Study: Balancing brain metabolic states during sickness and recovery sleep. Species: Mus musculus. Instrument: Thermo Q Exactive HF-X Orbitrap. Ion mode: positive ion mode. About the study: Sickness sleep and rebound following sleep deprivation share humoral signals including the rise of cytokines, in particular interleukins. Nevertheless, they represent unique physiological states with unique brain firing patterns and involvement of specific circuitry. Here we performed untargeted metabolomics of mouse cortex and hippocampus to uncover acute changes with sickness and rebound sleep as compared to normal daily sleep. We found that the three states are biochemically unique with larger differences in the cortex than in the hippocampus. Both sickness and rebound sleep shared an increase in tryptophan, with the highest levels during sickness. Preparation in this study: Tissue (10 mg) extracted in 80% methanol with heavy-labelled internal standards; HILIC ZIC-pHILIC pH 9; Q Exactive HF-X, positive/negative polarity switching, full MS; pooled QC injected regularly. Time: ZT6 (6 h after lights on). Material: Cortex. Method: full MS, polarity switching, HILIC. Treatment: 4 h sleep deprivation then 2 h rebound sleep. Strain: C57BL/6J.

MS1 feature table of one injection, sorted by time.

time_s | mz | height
127 | 565.5656 | 3.6e5
127 | 285.3351 | 3.4e5
128 | 381.2969 | 2.9e6
128 | 809.5869 | 3.6e5
128 | 734.6051 | 3.1e5
129 | 284.3041 | 2.1e6
129 | 284.2575 | 1.9e6
129 | 284.3068 | 1.0e6
129 | 331.2837 | 6.4e5
129 | 391.2836 | 5.0e5
129 | 284.2692 | 4.1e5
129 | 161.0960 | 3.3e5
130 | 406.3422 | 3.5e5
131 | 71.0729 | 2.4e6
131 | 284.3311 | 1.4e6
131 | 233.9146 | 1.2e6
131 | 832.5840 | 4.8e5
131 | 357.2994 | 2.9e5
132 | 130.1589 | 7.8e5
132 | 235.9128 | 7.5e5
134 | 89.0790 | 3.6e5
134 | 123.0517 | 3.3e5
135 | 119.0821 | 9.4e5
135 | 98.0712 | 8.8e5
135 | 105.0698 | 2.9e5
137 | 194.0845 | 3.8e6
137 | 268.1904 | 3.0e5
139 | 124.0523 | 6.1e5
140 | 210.1486 | 5.2e5
140 | 202.2024 | 3.4e5
141 | 222.0524 | 5.1e6
141 | 144.9821 | 4.7e6
141 | 174.1488 | 3.8e6
144 | 123.0439 | 7.3e5
144 | 190.0497 | 5.4e5
144 | 202.1566 | 5.3e5
145 | 112.0868 | 2.0e6
145 | 98.0712 | 1.8e6
145 | 97.0760 | 1.1e6
145 | 110.0712 | 1.0e6
145 | 113.0708 | 8.4e5
145 | 136.0866 | 6.2e5
145 | 140.0817 | 6.1e5
146 | 79.0211 | 4.1e5
148 | 202.2036 | 6.0e5
149 | 124.0868 | 6.3e6
149 | 144.9820 | 3.4e6
151 | 124.0587 | 5.6e6
151 | 114.0661 | 2.8e6
151 | 276.1954 | 5.1e5
154 | 118.0861 | 4.7e6
154 | 516.4251 | 2.5e6
154 | 123.0434 | 5.3e5
155 | 83.0603 | 1.9e6
155 | 123.0661 | 1.0e6
155 | 359.2168 | 8.8e5
155 | 124.0522 | 7.4e5
155 | 115.0946 | 7.2e5
155 | 572.4874 | 3.7e5
157 | 302.1956 | 1.9e6
157 | 241.1543 | 5.5e5
157 | 212.1491 | 3.1e5
158 | 202.2031 | 1.0e6
158 | 489.3972 | 4.9e5
158 | 134.0810 | 3.1e5
159 | 151.0977 | 3.6e6
159 | 111.0915 | 2.6e6
159 | 207.1238 | 1.3e6
159 | 167.0926 | 8.6e5
159 | 181.1081 | 7.6e5
159 | 217.1193 | 6.7e5
159 | 134.0711 | 6.1e5
159 | 152.1181 | 5.8e5
159 | 229.1193 | 5.4e5
159 | 215.1036 | 4.2e5
159 | 256.1302 | 3.3e5
159 | 220.1184 | 2.9e5
163 | 544.4563 | 1.6e6
163 | 123.0524 | 9.1e5
163 | 328.2557 | 3.1e5
164 | 202.1741 | 1.6e6
164 | 526.2918 | 1.5e6
164 | 383.3148 | 4.3e5
164 | 128.0454 | 3.4e5
164 | 167.1007 | 3.3e5
165 | 99.0551 | 5.2e6
165 | 97.0759 | 4.9e6
165 | 126.1024 | 4.5e6
165 | 110.0711 | 4.5e6
165 | 151.0977 | 4.1e6
165 | 122.0712 | 3.4e6
165 | 101.0708 | 3.3e6
165 | 165.1133 | 3.1e6
165 | 137.0820 | 3.0e6
165 | 111.0915 | 2.9e6
165 | 153.1133 | 2.9e6
165 | 113.0708 | 2.8e6
165 | 136.0868 | 2.7e6
165 | 140.0817 | 2.3e6
165 | 163.0976 | 2.3e6
165 | 81.0446 | 2.1e6
165 | 138.1024 | 2.1e6
165 | 149.0821 | 1.9e6
165 | 87.0916 | 1.8e6
165 | 202.1564 | 1.6e6
165 | 178.1086 | 1.5e6
165 | 109.0759 | 1.5e6
165 | 139.0977 | 1.4e6
165 | 176.0929 | 1.4e6
165 | 128.1180 | 1.3e6
165 | 95.0602 | 1.3e6
165 | 150.1024 | 1.2e6
165 | 190.1085 | 1.1e6
165 | 99.0915 | 1.1e6
165 | 192.1241 | 1.1e6
165 | 115.0865 | 1.0e6
165 | 123.0441 | 1.0e6
165 | 195.1225 | 1.0e6
165 | 177.1133 | 1.0e6
165 | 127.0864 | 1.0e6
165 | 128.0816 | 9.5e5
165 | 103.0865 | 9.1e5
165 | 164.0929 | 8.8e5
165 | 148.0867 | 8.8e5
165 | 142.0974 | 8.8e5
165 | 230.1397 | 8.7e5
165 | 167.1289 | 8.6e5
165 | 100.0630 | 8.4e5
165 | 204.1238 | 8.1e5
165 | 87.0552 | 8.1e5
165 | 154.0973 | 8.0e5
165 | 126.0660 | 7.6e5
165 | 138.0661 | 7.3e5
165 | 115.0501 | 6.9e5
165 | 175.0977 | 6.9e5
165 | 188.0928 | 6.9e5
165 | 202.1088 | 6.4e5
165 | 152.0816 | 6.2e5
165 | 194.1398 | 6.0e5
165 | 179.1289 | 5.5e5
165 | 231.1350 | 5.2e5
165 | 189.1133 | 5.0e5
165 | 100.0868 | 4.9e5
165 | 135.0663 | 4.9e5
165 | 193.1083 | 4.9e5
165 | 169.1081 | 4.8e5
165 | 155.0925 | 4.6e5
165 | 156.0767 | 4.2e5
165 | 206.1034 | 4.1e5
165 | 153.0769 | 4.0e5
165 | 119.0814 | 3.9e5
165 | 168.1129 | 3.2e5
165 | 191.0854 | 3.0e5
166 | 73.0759 | 5.4e6
166 | 76.0392 | 1.3e6
166 | 123.0656 | 1.1e6
166 | 89.0708 | 8.8e5
166 | 70.0651 | 5.1e5
166 | 130.0973 | 5.0e5
166 | 162.0581 | 3.8e5
166 | 131.0814 | 3.0e5
167 | 132.1018 | 4.6e6
167 | 426.3568 | 1.3e6
167 | 464.3126 | 9.4e5
167 | 303.0734 | 6.1e5
167 | 568.3387 | 5.9e5
167 | 304.1051 | 3.4e5
167 | 230.2475 | 3.1e5
168 | 202.2027 | 2.1e6
168 | 124.0521 | 9.8e5
168 | 480.3077 | 9.4e5
168 | 168.1228 | 5.6e5
168 | 502.2918 | 5.6e5
168 | 383.2169 | 3.4e5
169 | 166.0973 | 2.8e6
169 | 124.0884 | 8.2e5
169 | 198.1487 | 4.3e5
169 | 365.2064 | 3.4e5
171 | 102.0912 | 6.4e6
171 | 74.0599 | 3.7e6
171 | 101.0345 | 1.8e6
171 | 545.4597 | 5.9e5
171 | 208.1077 | 4.7e5
171 | 647.4576 | 4.5e5
171 | 129.0657 | 3.3e5
171 | 902.8155 | 3.0e5
172 | 110.0712 | 3.7e6
172 | 126.1025 | 3.6e6
172 | 210.0792 | 3.4e6
172 | 97.0760 | 3.4e6
172 | 122.0712 | 2.9e6
172 | 151.0978 | 2.7e6
172 | 87.0916 | 2.2e6
172 | 84.0556 | 1.7e6
172 | 125.0821 | 1.4e6
172 | 138.1025 | 1.4e6
172 | 190.1084 | 8.7e5
172 | 128.0817 | 8.6e5
172 | 313.1752 | 7.5e5
172 | 140.1181 | 7.1e5
172 | 179.0927 | 6.6e5
172 | 164.0930 | 6.5e5
172 | 192.0687 | 6.3e5
172 | 155.1290 | 5.1e5
172 | 114.1023 | 4.6e5
172 | 100.0504 | 3.7e5
172 | 141.0770 | 3.5e5
172 | 183.0875 | 3.2e5
172 | 427.3604 | 3.2e5
172 | 124.0894 | 3.0e5
173 | 400.3413 | 1.4e6
173 | 109.0759 | 9.4e5
173 | 544.3389 | 9.2e5
173 | 193.1333 | 7.5e5
173 | 256.1652 | 4.3e5
173 | 190.0972 | 3.7e5
173 | 225.1343 | 3.4e5
173 | 184.0733 | 3.1e5
174 | 84.0807 | 3.6e6
174 | 524.3704 | 3.4e6
174 | 106.0862 | 2.7e6
174 | 136.0868 | 1.9e6
174 | 163.0976 | 1.7e6
174 | 129.1102 | 1.5e6
174 | 104.1069 | 1.4e6
174 | 149.0821 | 1.3e6
174 | 398.3258 | 1.2e6
174 | 520.3389 | 8.4e5
175 | 310.1772 | 4.7e6
175 | 130.0862 | 4.6e6
175 | 372.3103 | 4.4e6
175 | 176.0375 | 4.2e6
175 | 146.1174 | 4.0e6
175 | 85.0647 | 3.4e6
175 | 343.2950 | 2.1e6
175 | 370.2945 | 2.1e6
175 | 310.2218 | 1.6e6
175 | 494.3234 | 1.5e6
175 | 196.0637 | 1.4e6
175 | 378.0706 | 1.4e6
175 | 454.2920 | 9.9e5
175 | 361.0442 | 9.4e5
175 | 94.0650 | 9.0e5
175 | 81.0698 | 8.4e5
175 | 122.0964 | 7.5e5
175 | 172.0966 | 6.2e5
175 | 129.1021 | 4.0e5
176 | 80.0494 | 4.0e6
176 | 203.1591 | 3.6e6
176 | 344.2786 | 3.4e6
176 | 203.1885 | 3.4e6
176 | 125.0595 | 3.4e6
176 | 148.0425 | 3.4e6
176 | 203.0182 | 2.9e6
176 | 170.1174 | 2.7e6
176 | 201.3469 | 2.6e6
176 | 184.1695 | 2.5e6
176 | 189.1231 | 2.2e6
176 | 119.0603 | 2.2e6
176 | 323.1696 | 1.8e6
176 | 97.0396 | 1.6e6
176 | 360.2008 | 1.5e6
176 | 164.0817 | 1.5e6
176 | 374.1931 | 1.4e6
176 | 229.1545 | 1.2e6
176 | 142.1223 | 1.2e6
176 | 228.1229 | 1.1e6
176 | 96.0443 | 9.4e5
176 | 320.2426 | 7.6e5
176 | 238.9621 | 7.3e5
176 | 239.1484 | 6.3e5
177 | 177.0869 | 6.0e6
177 | 159.0763 | 4.6e6
177 | 147.0763 | 3.0e6
177 | 296.0985 | 2.1e6
177 | 174.1124 | 9.3e5
177 | 147.0652 | 9.0e5
177 | 246.1867 | 6.2e5
177 | 204.1235 | 5.9e5
177 | 488.1407 | 5.7e5
177 | 148.0967 | 4.7e5
177 | 156.1018 | 4.6e5
177 | 111.0803 | 3.9e5
178 | 134.0269 | 5.0e6
178 | 123.0433 | 1.8e6
178 | 116.0705 | 8.0e5
178 | 193.1084 | 7.4e5
178 | 214.1435 | 6.5e5
178 | 138.0341 | 5.4e5
178 | 158.0811 | 3.1e5
178 | 170.0923 | 3.0e5
180 | 194.0845 | 4.3e6
180 | 98.0712 | 3.0e6
180 | 87.0553 | 5.8e5
180 | 111.0552 | 4.4e5
180 | 256.2632 | 4.1e5
180 | 383.3149 | 3.3e5
180 | 128.0454 | 2.9e5
180 | 109.0317 | 2.9e5
181 | 380.2554 | 1.2e6
181 | 260.1852 | 8.3e5
181 | 434.1950 | 6.3e5
181 | 489.3972 | 4.2e5
181 | 212.1000 | 3.7e5
182 | 193.1334 | 5.2e5
182 | 206.1751 | 4.0e5
182 | 264.2682 | 3.4e5
182 | 280.1619 | 3.4e5
182 | 339.3445 | 3.2e5
182 | 119.0855 | 2.9e5
182 | 87.0440 | 2.9e5
183 | 196.1179 | 1.7e6
183 | 250.0931 | 1.2e6
183 | 179.0914 | 5.5e5
183 | 663.4527 | 3.8e5
184 | 191.0484 | 1.4e6
184 | 315.1579 | 3.3e5
184 | 155.1065 | 3.0e5
186 | 132.0655 | 1.2e6
187 | 122.0811 | 1.5e6
187 | 240.0711 | 7.5e5
187 | 657.2337 | 3.9e5
188 | 222.1217 | 5.6e5
190 | 171.1127 | 3.7e6
190 | 202.1075 | 2.8e6
190 | 220.1114 | 5.3e5
190 | 90.0549 | 5.1e5
190 | 212.0888 | 4.3e5
190 | 276.1954 | 4.1e5
190 | 323.1808 | 3.5e5
191 | 246.1141 | 5.7e5
191 | 324.0911 | 3.9e5
192 | 85.0760 | 6.3e5
193 | 242.0995 | 7.0e5
193 | 212.1196 | 3.7e5
193 | 213.0946 | 3.7e5
194 | 149.0233 | 6.0e6
194 | 98.0712 | 3.7e6
194 | 102.0913 | 2.8e6
194 | 112.0868 | 2.2e6
194 | 140.0817 | 1.4e6
194 | 137.0821 | 1.4e6
194 | 184.0967 | 1.4e6
194 | 110.0712 | 1.1e6
194 | 84.0556 | 1.0e6
194 | 122.0712 | 9.4e5
194 | 97.0760 | 8.5e5
194 | 168.0324 | 7.5e5
194 | 136.0868 | 7.2e5
194 | 126.0219 | 6.8e5
194 | 151.0979 | 6.5e5
194 | 126.0661 | 6.3e5
194 | 165.0771 | 5.8e5
194 | 152.0818 | 5.2e5
194 | 202.1756 | 5.1e5
194 | 138.0661 | 5.1e5
194 | 167.0926 | 5.0e5
194 | 163.0977 | 5.0e5
194 | 215.1640 | 4.6e5
194 | 154.0974 | 4.4e5
194 | 193.1083 | 4.2e5
194 | 139.1116 | 4.2e5
194 | 102.0662 | 4.1e5
194 | 109.0760 | 3.7e5
194 | 221.1148 | 3.5e5
194 | 176.0923 | 3.4e5
194 | 128.0818 | 3.4e5
194 | 155.0926 | 3.4e5
194 | 170.0923 | 3.3e5
194 | 150.0661 | 3.0e5
194 | 206.1027 | 2.9e5
195 | 311.1266 | 3.7e5
196 | 126.1025 | 5.9e5
196 | 111.0916 | 4.4e5
196 | 203.1024 | 4.0e5
196 | 103.0865 | 3.9e5
196 | 220.0902 | 3.7e5
196 | 220.1127 | 3.7e5
196 | 318.1350 | 3.6e5
196 | 181.0640 | 3.5e5
197 | 423.1821 | 8.2e5
197 | 372.1859 | 5.1e5
199 | 337.1487 | 2.6e6
199 | 355.1593 | 2.0e6
199 | 246.1697 | 9.7e5
199 | 73.0760 | 8.4e5
199 | 220.1256 | 4.2e5
200 | 219.0862 | 9.4e5
201 | 212.0893 | 4.1e5
202 | 171.0763 | 8.7e5
202 | 99.0440 | 3.6e5
203 | 113.0345 | 2.0e6
203 | 212.0693 | 3.7e5
203 | 117.0545 | 3.0e5
203 | 572.4875 | 2.9e5
204 | 88.0756 | 6.4e6
204 | 194.0845 | 5.0e6
204 | 150.1124 | 8.7e5
204 | 320.2426 | 4.2e5
208 | 118.0861 | 5.3e6
